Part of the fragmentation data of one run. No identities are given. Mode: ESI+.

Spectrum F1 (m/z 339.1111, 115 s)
105.0333 11
163.0757 6
199.0286 5
258.9668 9
261.0311 5
305.0260 5
308.9046 7
337.1068 100
337.2058 5
339.1122 5

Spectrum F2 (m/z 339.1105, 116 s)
105.0342 15
154.0648 5
163.0744 7
185.0831 6
215.0224 7
217.0363 9
233.0789 6
258.9648 14
261.0301 7
337.1056 100

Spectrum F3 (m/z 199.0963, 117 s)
105.0355 11
106.9930 16
125.0021 12
138.9630 12
156.9683 16
158.9717 25
174.9825 100
176.9834 41
194.9909 21
197.0136 10

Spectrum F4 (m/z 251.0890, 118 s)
174.9855 6
197.0131 6
198.9296 11
215.0231 6
216.9415 14
217.0433 4
221.0658 4
234.9530 100
235.9524 5
246.0013 4

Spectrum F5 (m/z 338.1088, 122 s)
179.0043 22
185.0801 23
233.9732 27
235.0543 28
258.9660 73
294.9200 73
295.9194 29
308.9104 31
312.9321 72
338.1056 100

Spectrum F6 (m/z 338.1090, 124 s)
137.0633 24
185.0802 31
215.0229 23
221.0692 26
258.9638 56
259.0565 30
276.9738 21
294.9177 93
312.9276 65
338.1086 100

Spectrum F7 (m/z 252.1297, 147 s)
107.0621 8
108.0689 14
191.1547 41
216.9406 16
219.1503 83
230.9294 8
234.9521 100
235.9521 17
237.1607 58
252.1305 34

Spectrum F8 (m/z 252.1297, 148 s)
108.0687 13
191.1540 24
198.9315 11
215.0217 9
216.9374 15
219.1504 69
234.1528 9
234.9527 100
237.1608 49
252.1282 25

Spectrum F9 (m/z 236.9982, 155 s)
74.9312 30
98.9765 25
110.9751 100
128.9861 84
145.0029 15
146.9524 16
146.9967 79
164.9630 23
165.0082 34
234.9516 27

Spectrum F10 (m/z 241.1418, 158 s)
74.9312 30
98.9744 20
105.0329 23
110.9753 95
126.0550 52
128.9856 100
146.9971 94
165.0072 32
217.0748 25
241.1415 61

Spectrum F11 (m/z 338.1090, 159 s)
98.9758 14
105.0329 16
217.0766 20
233.9729 15
234.1276 16
243.0556 44
258.9642 17
261.0642 27
312.9297 19
338.1091 100

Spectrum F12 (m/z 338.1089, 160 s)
201.0069 13
215.0617 13
217.0749 20
243.0563 22
258.9655 27
261.0642 21
281.1382 14
294.9191 14
321.1353 15
338.1069 100

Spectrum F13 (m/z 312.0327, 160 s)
105.0336 37
149.0606 100
181.0545 8
199.0639 23
217.0751 46
225.0438 24
243.0553 67
244.0600 11
245.0700 9
261.0654 66

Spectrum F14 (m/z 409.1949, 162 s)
233.0695 3
237.1070 2
261.0677 3
341.1307 2
347.1683 4
391.1945 87
392.1963 12
393.2026 2
407.1891 37
409.1920 100

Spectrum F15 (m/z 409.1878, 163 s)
124.0405 5
177.0084 2
268.0795 4
336.9141 2
345.1898 2
347.1672 2
391.1947 49
392.1985 11
407.1877 19
409.1897 100

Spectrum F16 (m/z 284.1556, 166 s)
126.0550 8
128.0707 8
144.0672 20
172.0610 43
215.0596 12
233.0698 18
265.1423 100
266.1439 27
282.1398 11
284.1557 33

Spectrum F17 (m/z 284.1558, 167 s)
144.0655 9
167.0709 7
172.0611 20
215.0611 12
233.0706 19
247.1335 9
265.1418 100
266.1458 24
282.1386 12
284.1559 55

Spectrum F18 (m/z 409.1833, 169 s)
349.1839 27
350.1879 3
391.1970 2
407.1899 100
409.1859 22

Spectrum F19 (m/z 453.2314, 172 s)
149.0602 4
239.1243 3
251.1263 3
265.1072 3
283.1523 5
391.1975 4
435.2200 62
436.2250 19
451.2141 47
453.2308 100

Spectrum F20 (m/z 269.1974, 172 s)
70.0653 46
98.9758 12
105.0340 12
112.0870 17
133.0655 11
141.0581 12
159.0790 11
215.0206 15
267.1208 26
267.1575 100

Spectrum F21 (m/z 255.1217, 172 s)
109.0653 9
150.0620 11
176.9416 10
177.0233 19
197.0125 9
202.1110 14
216.9391 13
234.9516 100
235.9530 12
252.9612 18

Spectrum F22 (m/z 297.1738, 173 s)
123.0552 21
141.0664 21
179.1176 21
181.0507 17
215.0249 19
258.9650 12
279.1704 37
295.1268 16
295.1536 16
297.1719 100

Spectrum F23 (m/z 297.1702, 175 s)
123.0558 15
141.0664 19
215.0206 11
231.0541 16
249.0651 10
258.9639 10
261.1586 19
279.1696 29
295.1546 13
297.1722 100

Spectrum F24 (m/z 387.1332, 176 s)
175.0280 3
193.0390 4
195.0337 9
213.0435 33
214.0465 4
231.0546 100
232.0577 8
249.0654 82
250.0680 6
387.1295 4

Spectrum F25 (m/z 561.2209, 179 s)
213.0440 13
231.0544 48
232.0581 5
249.0651 87
250.0687 8
337.1050 2
387.1328 100
388.1361 18
389.1400 4
405.1429 6

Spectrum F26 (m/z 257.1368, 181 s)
105.0353 22
181.0542 19
199.0643 47
215.0275 16
217.0749 100
231.0545 23
233.0703 28
234.9527 40
235.0870 53
257.1345 24

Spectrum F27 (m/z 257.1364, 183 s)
105.0334 20
181.0539 19
197.0140 14
199.0655 39
215.0245 22
215.0599 17
217.0759 100
233.0708 19
234.9521 22
235.0857 68

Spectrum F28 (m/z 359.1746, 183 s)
163.0751 3
181.0534 6
199.0646 28
215.0612 6
217.0749 85
218.0784 6
233.0700 12
235.0857 100
236.0896 9
359.1736 4

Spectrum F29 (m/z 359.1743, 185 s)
98.9746 13
105.0328 14
163.0766 17
167.0699 20
199.0633 23
215.0596 18
217.0744 94
233.0699 28
235.0862 100
249.1142 33

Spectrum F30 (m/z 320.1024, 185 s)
98.9753 100
116.9853 38
158.9978 36
159.0813 30
167.0715 92
177.0084 34
217.0770 31
219.1042 31
235.0867 44
249.1129 62

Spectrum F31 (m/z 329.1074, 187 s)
98.9749 100
116.9861 60
134.9964 40
149.0604 53
158.9972 36
159.0801 40
167.0701 92
177.0074 24
187.0753 28
249.1125 47

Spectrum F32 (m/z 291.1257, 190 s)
123.0440 30
126.0442 29
139.0517 38
161.0650 33
163.0283 44
207.0554 47
233.0694 31
251.0797 42
269.1148 43
291.1247 100

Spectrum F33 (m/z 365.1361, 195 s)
139.0490 28
167.0708 55
181.0495 100
225.0678 15
231.0876 16
275.0780 18
349.1643 22
349.1899 19
363.1421 25
363.1795 31

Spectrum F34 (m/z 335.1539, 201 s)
149.0596 33
150.0639 21
161.0659 25
181.0489 32
207.0557 29
233.0696 27
251.0820 28
277.0938 19
313.1429 26
335.1517 100

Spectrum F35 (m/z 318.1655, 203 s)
105.0328 30
149.0602 57
150.0639 34
181.0489 67
233.0714 24
245.0694 32
251.0822 24
252.1957 95
270.2051 100
315.6607 26

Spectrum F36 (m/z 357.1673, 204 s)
161.0659 16
163.0287 11
183.0788 12
207.0535 20
233.0706 11
238.0967 11
251.0812 24
277.0961 20
335.1533 26
357.1672 100

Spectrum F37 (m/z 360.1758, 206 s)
105.0335 74
159.0660 54
163.0746 92
167.0699 50
202.1080 62
216.1216 48
245.0703 100
263.0807 82
319.1080 50
360.1744 52

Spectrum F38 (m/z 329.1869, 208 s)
125.0597 24
149.0593 100
189.0429 21
227.0587 36
229.0730 26
245.0690 72
247.0841 51
263.0800 73
291.0496 50
309.0583 98

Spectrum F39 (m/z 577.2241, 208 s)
245.0696 8
263.0804 21
265.1414 13
267.1557 7
307.1511 12
337.1050 20
387.1702 7
415.1648 12
416.1673 10
577.2242 100

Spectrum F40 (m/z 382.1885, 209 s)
207.0549 13
233.0707 10
245.0696 13
263.0802 15
347.1670 15
349.1828 14
379.1793 20
379.6822 31
380.1834 15
382.1890 100

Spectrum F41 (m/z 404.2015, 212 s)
99.0439 6
249.0928 6
251.0813 6
347.1678 8
349.1831 8
391.1925 8
401.1924 19
401.6945 26
402.1961 7
404.2011 100

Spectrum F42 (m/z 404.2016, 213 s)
89.0594 8
251.0806 9
305.1560 9
347.1664 10
349.1806 8
391.1912 9
401.1935 20
401.6937 26
402.1961 8
404.2012 100

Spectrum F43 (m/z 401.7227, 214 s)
89.0597 100
99.0437 58
133.0854 74
207.0529 85
245.0713 51
251.0802 64
349.1820 57
379.1805 66
391.1899 63
393.2087 56

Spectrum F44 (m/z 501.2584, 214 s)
261.1295 6
305.1552 7
349.1818 8
393.2062 9
476.2369 8
498.2497 80
498.7519 55
499.2534 20
499.7549 6
501.2584 100

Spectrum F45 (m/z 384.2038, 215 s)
89.0595 18
133.0858 17
177.1127 10
207.0533 9
233.0704 6
251.0809 11
381.1965 8
381.6962 22
382.1952 10
384.2039 100

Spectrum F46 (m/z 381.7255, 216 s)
89.0595 80
133.0855 100
177.1117 62
207.0535 69
233.0686 54
240.1121 51
251.0803 82
277.0968 56
379.1736 56
379.2061 73

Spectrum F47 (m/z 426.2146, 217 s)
89.0598 6
99.0433 5
347.1659 6
349.1822 4
391.1930 6
393.2088 4
423.2058 17
423.7077 15
424.2073 6
426.2146 100

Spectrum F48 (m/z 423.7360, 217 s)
89.0597 100
99.0435 58
133.0852 73
207.0539 66
251.0796 73
277.0957 57
349.1826 67
375.1978 59
391.1912 88
401.1951 57

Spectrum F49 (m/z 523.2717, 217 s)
89.0591 5
133.0856 5
261.1303 5
349.1833 6
393.2091 7
498.2493 5
520.2631 61
520.7646 40
521.2648 15
523.2718 100

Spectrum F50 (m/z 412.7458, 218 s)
83.0490 27
89.0586 60
99.0440 37
133.0865 50
347.1661 25
391.1896 26
393.2153 34
410.2210 95
411.1965 49
411.2331 100

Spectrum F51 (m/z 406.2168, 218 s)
89.0597 15
133.0852 13
177.1123 7
207.0553 7
251.0811 9
277.0935 6
403.2096 15
403.7095 25
404.2102 8
406.2171 100

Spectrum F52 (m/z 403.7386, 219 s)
89.0590 100
133.0864 95
177.1116 43
207.0546 48
218.0980 32
233.0713 40
251.0798 70
277.0955 64
321.1222 26
381.1948 51

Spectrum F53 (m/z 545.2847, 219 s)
233.0771 5
337.1039 33
338.1084 6
393.2077 6
520.2633 6
542.2761 80
542.7777 46
543.2796 21
543.7800 6
545.2846 100

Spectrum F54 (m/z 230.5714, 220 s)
95.0489 13
105.0337 81
106.0370 8
149.0595 30
160.9910 21
163.0280 8
179.0014 42
197.0121 74
215.0223 100
216.0257 8

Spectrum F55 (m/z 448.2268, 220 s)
105.0331 16
149.0594 80
150.0632 15
180.1024 13
233.0785 39
234.0819 31
235.0840 28
445.2181 27
445.7201 19
448.2273 100

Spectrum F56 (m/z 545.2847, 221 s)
133.0852 12
181.0495 97
185.0803 24
233.0770 16
337.1038 78
338.1066 14
542.2759 74
542.7773 40
543.2795 20
545.2838 100

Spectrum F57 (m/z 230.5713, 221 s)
77.0385 8
95.0491 11
105.0337 84
149.0594 32
160.9911 20
163.0274 8
179.0014 40
197.0117 68
215.0224 100
216.0258 9

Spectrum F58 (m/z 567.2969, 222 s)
89.0595 4
133.0853 4
181.0491 5
393.2091 5
542.2776 4
564.2884 62
564.7902 39
565.2923 18
565.7947 5
567.2974 100

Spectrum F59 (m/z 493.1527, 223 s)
181.0492 100
182.0531 11
185.0804 14
197.0114 11
215.0224 16
224.0520 9
267.0536 21
285.0636 30
388.1089 18
403.0898 9

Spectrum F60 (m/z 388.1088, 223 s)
105.0332 34
149.0590 14
153.0539 13
179.0012 23
181.0493 100
182.0538 15
197.0110 28
215.0226 55
267.0538 28
285.0634 32

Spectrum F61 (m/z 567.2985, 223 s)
89.0594 8
133.0853 9
181.0491 5
349.1826 4
393.2093 5
437.2340 5
564.2885 55
564.7902 31
565.2902 15
567.2972 100

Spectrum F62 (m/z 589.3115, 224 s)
133.0856 4
181.0494 4
349.1823 3
393.2084 4
437.2346 3
586.3016 54
586.8036 33
587.3047 13
587.8060 4
589.3105 100

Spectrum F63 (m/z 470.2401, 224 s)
89.0601 10
233.0782 16
261.1103 12
263.1256 17
285.0637 7
347.1691 18
467.2319 25
467.7324 13
468.2326 8
470.2401 100

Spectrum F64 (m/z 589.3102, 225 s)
89.0596 4
133.0853 4
349.1817 3
393.2079 5
437.2334 4
586.3016 50
586.8037 28
587.3046 13
587.8049 4
589.3103 100

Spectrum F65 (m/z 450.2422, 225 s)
89.0597 8
133.0855 8
177.1121 4
207.0540 5
277.0966 5
447.2346 28
447.3265 5
447.7356 16
448.2312 9
450.2428 100

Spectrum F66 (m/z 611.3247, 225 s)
89.0592 3
133.0856 4
349.1828 3
393.2079 3
437.2334 3
608.3146 47
608.8162 29
609.3174 14
609.8196 5
611.3236 100

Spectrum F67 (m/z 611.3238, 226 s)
89.0593 3
133.0861 4
305.1568 3
393.2083 4
437.2347 4
608.3148 48
608.8163 29
609.3177 14
609.8190 4
611.3236 100

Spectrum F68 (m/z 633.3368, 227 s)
89.0592 4
133.0861 5
181.0493 6
343.1648 7
344.1713 9
393.2094 5
630.3281 42
630.8294 28
631.3309 12
633.3361 100

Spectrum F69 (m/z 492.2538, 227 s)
133.0870 8
181.0483 8
301.0961 30
394.3091 15
412.3190 21
413.3218 9
489.2448 15
489.7457 10
490.2541 8
492.2531 100

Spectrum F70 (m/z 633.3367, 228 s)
133.0857 4
343.1650 5
344.1718 11
393.2072 3
437.2339 4
630.3275 48
630.8292 30
631.3299 14
631.8318 5
633.3363 100

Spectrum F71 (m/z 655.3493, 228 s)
89.0591 4
133.0858 6
393.2076 5
437.2345 5
481.2607 4
652.3408 42
652.8431 28
653.3438 14
653.8441 5
655.3499 100

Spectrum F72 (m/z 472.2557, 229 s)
89.0599 18
233.0771 20
344.1709 40
345.1750 81
346.1780 18
447.0972 18
469.2485 36
469.7430 18
470.2465 24
472.2563 100

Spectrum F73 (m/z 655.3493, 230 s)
89.0590 3
133.0854 4
349.1829 3
393.2087 3
437.2326 4
652.3405 43
652.8423 30
653.3423 14
653.8445 5
655.3491 100

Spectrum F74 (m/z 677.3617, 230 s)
133.0857 6
365.1359 6
393.2083 5
437.2323 5
481.2581 5
674.3530 40
674.8546 27
675.3560 13
675.8561 5
677.3620 100

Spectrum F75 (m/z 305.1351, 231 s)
180.1023 9
197.0127 6
215.0242 10
217.0751 8
229.1295 5
257.0723 5
257.1288 6
259.0858 6
303.1194 6
305.1360 100

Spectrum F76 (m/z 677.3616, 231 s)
89.0595 4
133.0857 6
393.2076 3
437.2347 4
481.2584 3
674.3531 41
674.8545 29
675.3556 14
675.8564 5
677.3611 100

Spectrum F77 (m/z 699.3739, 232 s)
89.0593 4
133.0856 6
393.2081 5
437.2340 5
481.2597 6
696.3662 32
696.8675 25
697.3683 13
697.8685 4
699.3749 100

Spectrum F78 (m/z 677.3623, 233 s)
89.0594 4
133.0858 5
393.2083 3
437.2342 4
481.2592 4
674.3536 38
674.8552 25
675.3566 12
675.8582 4
677.3622 100

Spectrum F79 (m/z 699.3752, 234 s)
89.0592 3
133.0854 6
393.2086 3
437.2348 4
481.2593 4
696.3665 37
696.8678 26
697.3692 12
697.8705 5
699.3751 100

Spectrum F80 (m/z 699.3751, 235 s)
89.0593 4
133.0855 5
393.2082 3
437.2335 4
481.2600 4
696.3665 34
696.8682 25
697.3696 13
697.8705 5
699.3753 100

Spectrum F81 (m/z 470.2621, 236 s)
126.0918 6
166.0852 7
180.1010 5
277.0948 6
285.1585 5
344.1721 7
345.1797 100
346.1825 22
467.2608 8
470.2638 55

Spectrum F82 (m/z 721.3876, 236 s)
89.0594 4
133.0852 5
437.2341 4
481.2596 4
525.2856 3
718.3795 32
718.8804 22
719.3816 11
719.8815 4
721.3877 100

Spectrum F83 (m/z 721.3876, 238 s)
89.0596 6
133.0855 7
437.2339 4
481.2586 5
525.2849 4
718.3782 29
718.8810 21
719.3814 11
719.8826 4
721.3881 100

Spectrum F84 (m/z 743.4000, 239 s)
89.0593 4
133.0857 6
437.2339 3
481.2592 4
525.2859 3
740.3923 28
740.8930 22
741.3954 12
741.8947 4
743.4007 100

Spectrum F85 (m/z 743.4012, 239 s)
89.0589 4
133.0856 7
437.2330 4
481.2598 4
525.2848 4
740.3926 25
740.8936 19
741.3948 10
741.8965 3
743.4006 100

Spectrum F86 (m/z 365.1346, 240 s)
149.0972 12
173.0124 12
243.0932 17
247.0846 11
267.1137 12
349.1988 27
349.2506 16
363.1786 100
363.2086 51
365.1370 91

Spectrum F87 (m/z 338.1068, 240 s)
107.0860 25
133.1023 25
152.1064 38
194.1177 42
229.0756 41
247.0835 96
258.9620 24
336.1512 72
336.1847 100
338.1041 84

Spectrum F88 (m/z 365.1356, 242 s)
159.1168 11
180.1010 11
233.1125 10
243.0986 10
249.1099 18
307.1526 15
349.1985 21
363.1776 72
363.2109 33
365.1360 100

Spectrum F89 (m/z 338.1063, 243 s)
124.0721 37
130.0641 60
176.0691 36
215.0207 40
294.9184 31
335.1813 43
336.1493 100
336.1852 87
336.2510 34
338.1075 81

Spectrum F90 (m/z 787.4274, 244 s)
89.0592 6
133.0856 10
177.1121 5
349.1830 4
481.2567 4
525.2844 4
784.4203 17
784.9203 15
785.4187 8
787.4261 100

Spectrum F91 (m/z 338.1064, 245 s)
83.0848 45
110.0588 51
124.0755 57
125.0836 62
126.0900 100
130.0648 43
242.0691 63
254.0675 46
336.1847 72
338.1073 45

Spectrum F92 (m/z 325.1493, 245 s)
123.0808 9
126.0901 7
149.0956 7
161.0998 7
249.1457 28
305.1731 11
306.2096 6
307.1882 10
307.2365 9
323.1814 100

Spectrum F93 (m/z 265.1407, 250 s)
105.0328 37
105.0687 28
109.0641 29
120.0842 27
177.0889 36
197.0091 41
215.0214 41
247.0850 64
249.1443 78
265.1401 100

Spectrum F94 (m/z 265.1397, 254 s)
84.9582 21
91.0533 28
105.0329 40
145.1006 20
147.1183 27
197.0125 38
215.0218 36
229.0730 36
249.1466 100
265.1382 87

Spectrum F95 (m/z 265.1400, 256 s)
105.0695 58
147.0813 38
163.0046 35
167.0354 35
178.9996 45
197.0119 35
245.0660 32
249.1465 83
263.1592 38
265.1405 100

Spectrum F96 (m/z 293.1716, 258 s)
125.0585 52
151.1112 24
163.1109 21
179.0002 20
197.0121 35
209.1164 26
215.0213 24
277.2264 100
291.1563 21
293.1725 88

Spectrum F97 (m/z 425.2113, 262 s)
125.0948 5
180.1024 4
209.0771 11
227.1284 4
291.1118 4
300.1805 4
301.1890 8
423.1971 19
423.2310 19
425.2123 100

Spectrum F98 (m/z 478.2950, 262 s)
380.3292 100
381.3327 33
382.3435 12
383.3486 3
398.3396 30
399.3419 10
400.3526 3
478.2950 33

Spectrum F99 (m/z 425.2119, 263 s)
123.0422 4
180.1010 4
209.0789 7
231.0544 3
301.1893 5
351.2108 4
422.2270 3
423.1959 19
423.2288 16
425.2116 100

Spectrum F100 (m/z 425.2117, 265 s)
209.0754 15
300.1800 11
301.1888 28
351.2150 16
422.2264 15
422.2533 18
423.1552 12
423.1977 99
423.2290 60
425.2110 100

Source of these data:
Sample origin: Homo sapiens
Mass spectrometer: impact
Preparation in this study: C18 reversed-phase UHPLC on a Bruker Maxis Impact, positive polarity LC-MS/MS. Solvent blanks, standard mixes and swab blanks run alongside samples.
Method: C18 RP-UHPLC, positive mode, Bruker Maxis Impact
Material: Urine
Project: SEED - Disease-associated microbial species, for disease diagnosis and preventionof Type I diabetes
